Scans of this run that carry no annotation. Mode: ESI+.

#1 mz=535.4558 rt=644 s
133.1646, 321
221.1579, 72
265.3141, 97
283.1813, 999
284.2624, 126
339.3580, 193
340.8192, 102
383.2140, 70
385.4149, 114
447.4759, 77

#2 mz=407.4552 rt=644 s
361.4418, 999
362.4491, 98
389.4282, 40
405.3244, 85

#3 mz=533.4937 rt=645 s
133.1430, 280
177.2244, 285
265.2406, 72
283.2273, 999
284.3141, 118
339.2929, 272
340.3745, 90
383.4638, 101
445.4984, 110
489.3886, 101

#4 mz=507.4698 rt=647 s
133.1208, 360
221.1931, 105
265.2554, 88
283.2706, 999
284.3122, 90
313.2720, 501
314.3373, 97
357.3302, 300
419.4081, 179
463.4614, 113

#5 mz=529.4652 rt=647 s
429.3350, 157
443.3167, 377
467.2605, 89
469.4494, 90
493.4043, 121
509.4914, 323
510.5240, 999
511.5066, 397
512.5517, 149
527.4660, 632

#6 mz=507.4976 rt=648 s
133.0934, 364
177.1864, 350
265.1885, 92
283.2122, 999
284.1715, 92
313.2677, 511
314.3413, 94
357.2193, 293
419.4380, 150
463.4107, 127

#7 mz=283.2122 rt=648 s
89.1252, 585
151.1956, 30
177.1644, 999
178.1006, 142
195.2504, 191
221.1376, 78
239.2150, 140
265.2386, 121
266.2075, 21

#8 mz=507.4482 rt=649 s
133.0620, 388
221.1802, 101
265.2698, 89
269.2956, 56
283.1740, 999
284.2951, 98
313.3455, 523
357.2442, 268
419.4430, 113
463.4545, 127

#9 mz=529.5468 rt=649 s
317.3484, 134
443.4093, 406
444.4206, 116
469.3994, 177
509.7295, 332
510.5833, 999
511.4493, 547
512.5406, 145
513.4063, 154
527.5165, 751

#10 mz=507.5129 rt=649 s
133.0951, 386
177.0771, 359
221.2014, 106
265.2002, 106
283.2152, 999
284.2589, 110
313.3250, 536
357.2903, 291
419.4122, 145
463.4889, 141

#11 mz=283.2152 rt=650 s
177.2263, 999
195.2119, 231
221.2184, 55
239.1285, 109
265.1328, 77

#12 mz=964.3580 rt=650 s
326.9010, 787
412.8218, 655
431.1259, 435
498.9639, 815
517.0899, 574
584.9909, 999
603.1879, 698
671.0101, 807
756.9050, 657
947.2768, 406

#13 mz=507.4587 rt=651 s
177.1161, 363
221.1756, 101
265.2706, 92
283.1990, 999
284.3044, 108
313.3368, 488
314.3583, 96
357.2444, 271
419.3872, 136
463.4935, 128

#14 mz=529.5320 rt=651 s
317.3576, 285
413.3257, 78
429.4487, 77
443.5129, 318
509.3159, 137
510.4019, 999
511.3826, 309
512.2867, 74
513.4331, 116
527.5435, 645

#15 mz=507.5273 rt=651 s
133.0665, 379
177.1458, 354
221.1972, 86
265.1436, 102
283.2246, 999
284.2729, 111
313.3068, 516
357.2615, 261
419.4153, 162
463.4395, 112

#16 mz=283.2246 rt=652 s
177.1107, 999
195.1828, 146
221.1278, 61
239.2835, 171
265.2003, 118
266.2002, 21

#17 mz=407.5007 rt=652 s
360.3863, 999
361.4119, 247
362.4173, 28
405.3221, 22

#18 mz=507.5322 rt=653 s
177.1733, 429
221.1379, 106
265.2051, 96
283.2619, 999
284.2324, 115
313.2146, 516
314.3387, 96
357.3850, 255
419.4450, 184
463.4536, 141

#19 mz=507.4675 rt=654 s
133.1013, 397
177.1292, 334
221.1712, 86
265.2236, 87
283.1900, 999
284.2352, 103
313.3545, 507
357.2968, 300
419.3923, 161
463.5529, 119

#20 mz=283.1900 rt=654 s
91.0855, 33
131.1381, 24
178.1806, 320
179.1679, 24
195.1146, 999
221.1823, 542
239.1749, 598
265.2683, 460

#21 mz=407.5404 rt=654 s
360.3636, 999
362.4374, 36

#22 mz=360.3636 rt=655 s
189.1908, 999
277.3249, 367
287.9906, 179

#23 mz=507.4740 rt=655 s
133.1072, 461
221.2735, 114
265.2060, 114
283.2336, 999
284.1849, 120
313.2961, 584
357.2197, 290
358.3089, 73
419.4424, 122
463.4060, 158

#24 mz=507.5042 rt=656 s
133.1608, 417
177.1472, 379
265.2863, 107
283.1517, 999
284.3401, 103
313.3117, 543
314.3246, 80
357.2657, 286
419.4022, 146
463.5257, 113

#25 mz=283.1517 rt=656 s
89.1090, 691
133.1391, 999
178.2251, 64
195.1352, 317
196.2235, 31
221.1157, 79
221.9673, 36
239.1947, 125
240.1071, 38
265.1856, 107

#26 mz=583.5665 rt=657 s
526.5947, 58
527.5005, 57
547.4340, 71
549.6556, 59
563.5169, 219
564.4317, 245
565.5219, 596
566.3132, 647
567.3738, 791
581.5203, 999

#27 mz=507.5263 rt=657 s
133.1376, 437
177.1173, 332
221.1900, 100
265.2191, 120
283.2487, 999
284.3134, 112
313.2887, 530
357.2679, 309
419.4546, 155
463.4144, 122

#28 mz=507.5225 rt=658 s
133.1680, 410
177.2265, 386
221.2011, 80
265.2875, 102
283.2517, 999
284.3165, 108
313.2297, 564
357.2518, 280
419.4393, 148
463.4013, 104

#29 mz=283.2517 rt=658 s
89.0537, 773
90.1213, 33
133.1312, 999
195.0813, 257
221.2602, 195
239.1466, 235
240.2053, 22
265.1592, 205

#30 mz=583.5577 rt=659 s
371.4209, 98
491.3269, 73
521.4229, 76
547.3746, 76
563.5019, 146
564.5417, 183
565.7408, 731
566.6368, 629
567.4553, 491
581.4540, 999

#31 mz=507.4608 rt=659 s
133.0821, 424
221.2392, 103
265.1733, 97
283.2070, 999
284.2535, 95
313.3188, 562
357.2099, 296
358.3461, 88
419.4724, 173
463.4333, 173

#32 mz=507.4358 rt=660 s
133.1154, 393
177.1758, 333
221.2679, 93
265.0986, 86
283.2635, 999
284.3144, 99
313.2737, 504
357.1999, 292
419.4248, 133
463.3986, 121

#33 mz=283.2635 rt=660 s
89.0953, 630
134.1111, 31
177.1625, 999
178.2102, 94
195.2182, 220
221.2483, 175
239.2258, 112
265.1146, 106

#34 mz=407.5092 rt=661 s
221.2543, 232
239.2438, 253
347.2792, 645
349.1907, 231
363.3115, 433
388.3773, 235
389.2680, 999
390.1805, 443
395.2651, 281
405.3558, 817

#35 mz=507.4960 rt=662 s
133.1222, 346
177.2282, 352
221.2689, 98
265.3193, 97
283.1614, 999
284.2606, 93
313.2982, 492
357.2946, 257
419.4051, 135
463.5053, 140

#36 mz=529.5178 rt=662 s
191.1633, 59
443.2327, 204
469.5226, 75
471.4511, 59
493.3562, 62
509.5345, 288
510.4695, 999
511.4431, 375
513.3434, 170
527.4590, 541

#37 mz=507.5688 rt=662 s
177.1776, 360
221.1453, 91
265.2176, 100
283.2632, 999
284.2736, 117
313.2575, 536
357.2528, 258
419.4823, 154
463.3538, 126
505.3919, 60

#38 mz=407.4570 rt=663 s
360.3625, 999

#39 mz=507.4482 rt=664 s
177.2176, 329
221.2082, 90
265.1813, 88
269.3048, 70
283.2694, 999
284.2422, 104
313.2888, 529
357.2142, 283
419.4362, 177
463.3425, 115

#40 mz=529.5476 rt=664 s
429.4289, 136
443.3127, 451
444.3558, 112
493.4387, 103
509.3316, 259
510.4651, 999
511.4571, 562
512.4827, 148
513.5568, 135
527.4778, 805

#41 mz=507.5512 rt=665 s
133.1155, 383
177.2241, 364
221.1658, 100
265.2298, 105
283.2690, 999
313.2565, 555
314.3275, 96
357.2352, 291
419.4466, 165
463.3901, 129

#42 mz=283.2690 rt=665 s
134.1285, 65
151.1288, 27
177.2052, 999
178.2276, 40
221.2664, 94
265.2375, 127

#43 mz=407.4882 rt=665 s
360.4073, 999

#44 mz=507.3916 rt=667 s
133.1078, 403
177.2115, 354
221.1995, 93
283.2529, 999
284.2838, 98
313.2495, 492
314.3116, 84
357.2929, 284
419.3535, 161
463.4943, 131

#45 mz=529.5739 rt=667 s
443.3284, 594
444.3008, 145
469.5221, 150
493.5518, 158
509.5988, 282
510.5265, 999
511.2496, 443
512.4836, 199
513.3685, 337
527.4626, 916

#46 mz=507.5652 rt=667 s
133.1361, 350
177.1263, 339
221.2582, 99
283.2665, 999
284.3572, 111
313.2952, 524
357.3169, 263
419.4731, 151
463.3849, 130
505.4827, 95

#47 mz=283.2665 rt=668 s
133.1694, 999
134.0783, 98
195.1843, 169
221.0961, 76
239.0397, 117
265.3121, 88

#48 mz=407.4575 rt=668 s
360.3686, 999
361.4390, 238

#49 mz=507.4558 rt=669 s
133.1490, 396
177.2052, 364
221.1786, 80
283.2129, 999
284.2375, 110
313.2881, 487
314.2779, 110
357.3168, 324
419.4020, 167
463.4460, 115

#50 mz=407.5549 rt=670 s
360.4158, 999
361.4424, 279

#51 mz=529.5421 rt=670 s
328.3549, 166
429.3963, 246
443.4417, 853
482.9103, 260
509.7545, 394
510.6845, 801
511.4662, 488
512.4700, 229
513.3248, 181
527.4365, 999

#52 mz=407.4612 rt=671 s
360.3530, 999

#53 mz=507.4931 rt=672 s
133.1232, 419
177.1099, 364
221.1841, 89
283.3021, 999
284.3202, 132
313.3090, 528
314.3730, 80
357.2493, 262
419.5119, 215
463.4501, 132

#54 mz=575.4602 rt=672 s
229.2256, 90
347.3055, 243
348.3724, 39
439.3574, 42
457.3127, 999
458.3279, 236
475.3101, 113
557.4563, 73
558.6056, 29
573.4758, 48

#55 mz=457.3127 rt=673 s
211.2430, 160
229.2496, 360
230.2717, 39
329.3194, 217
339.2247, 158
357.2273, 175
358.2915, 38
421.3031, 128
439.3607, 999
440.3866, 260

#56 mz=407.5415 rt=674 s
360.3728, 999
361.4059, 238
362.4138, 36

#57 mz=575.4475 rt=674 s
229.2239, 86
347.3234, 250
348.3752, 35
439.4024, 47
457.4259, 999
458.4522, 215
475.3105, 101
557.4842, 75
558.3926, 24
573.5632, 27

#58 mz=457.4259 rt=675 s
211.1507, 129
229.1841, 327
329.3273, 244
330.2676, 40
339.2378, 162
357.3547, 148
421.4082, 119
422.2758, 46
439.2868, 999
440.4257, 286

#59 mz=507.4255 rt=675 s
133.1570, 438
177.1982, 318
221.2777, 159
265.1807, 118
283.2128, 999
284.2789, 88
313.3508, 684
357.2303, 334
419.4957, 145
463.4654, 190

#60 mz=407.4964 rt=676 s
360.3213, 999
361.3976, 246
362.4272, 31
405.2960, 22

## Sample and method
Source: Halalkaliarchaeum desulfuricum
MS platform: LTQ XL
Preparation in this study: Freeze-dried biomass extracted by modified Bligh-Dyer, redissolved in hexane:isopropanol:water, analysed by normal-phase HPLC-ion trap MS (LTQ XL).
Material: archaeal biomass lipid extract
Setting: hypersaline lake isolate
Data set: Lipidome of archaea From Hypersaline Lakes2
